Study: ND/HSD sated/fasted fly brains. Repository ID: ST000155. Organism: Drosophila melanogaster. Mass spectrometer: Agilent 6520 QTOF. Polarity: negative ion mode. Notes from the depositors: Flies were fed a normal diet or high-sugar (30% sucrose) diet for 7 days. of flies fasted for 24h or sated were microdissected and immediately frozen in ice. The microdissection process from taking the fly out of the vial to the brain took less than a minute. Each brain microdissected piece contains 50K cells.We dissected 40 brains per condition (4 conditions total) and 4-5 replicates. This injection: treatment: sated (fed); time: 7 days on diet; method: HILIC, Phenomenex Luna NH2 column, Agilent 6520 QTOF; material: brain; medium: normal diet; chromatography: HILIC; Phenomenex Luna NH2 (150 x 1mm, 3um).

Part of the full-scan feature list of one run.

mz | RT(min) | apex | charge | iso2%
823.407 | 11.90 | 9.4e2 | - | -
853.389 | 11.90 | 9.3e2 | - | -
764.451 | 11.90 | 9.2e2 | - | -
650.537 | 11.90 | 8.6e2 | - | -
617.552 | 11.90 | 8.2e2 | - | -
778.450 | 11.90 | 7.3e2 | - | -
155.062 | 11.90 | 6.7e2 | - | -
834.401 | 11.90 | 6.5e2 | - | -
972.293 | 11.91 | 1.6e3 | - | -
882.364 | 11.91 | 9.6e2 | - | -
976.289 | 11.91 | 8.3e2 | - | -
1030.252 | 11.93 | 1.8e3 | - | -
1028.253 | 11.93 | 1.7e3 | - | -
648.529 | 11.93 | 1.5e3 | - | -
521.271 | 11.93 | 8.9e2 | - | -
621.544 | 11.93 | 8.5e2 | - | -
908.348 | 11.93 | 8.0e2 | - | -
797.425 | 11.93 | 7.9e2 | - | -
884.355 | 11.93 | 6.8e2 | - | -
880.364 | 11.93 | 6.6e2 | - | -
854.381 | 11.96 | 1.9e3 | - | -
248.972 | 11.96 | 1.9e3 | - | -
808.400 | 11.96 | 1.6e3 | - | -
910.340 | 11.96 | 1.4e3 | 1 | 110
850.385 | 11.96 | 1.3e3 | - | -
824.404 | 11.96 | 1.2e3 | - | -
787.468 | 11.96 | 1.2e3 | - | -
766.441 | 11.96 | 1.2e3 | - | -
974.291 | 11.96 | 1.1e3 | - | -
132.920 | 11.96 | 9.9e2 | - | -
340.933 | 11.96 | 9.8e2 | - | -
958.976 | 11.96 | 9.7e2 | - | -
742.454 | 11.96 | 9.1e2 | - | -
1030.010 | 11.96 | 8.8e2 | - | -
1088.210 | 11.96 | 8.6e2 | - | -
942.315 | 11.96 | 7.8e2 | - | -
632.528 | 11.96 | 7.6e2 | - | -
832.404 | 11.96 | 7.1e2 | - | -
978.287 | 11.96 | 6.9e2 | - | -
675.507 | 11.96 | 6.6e2 | - | -
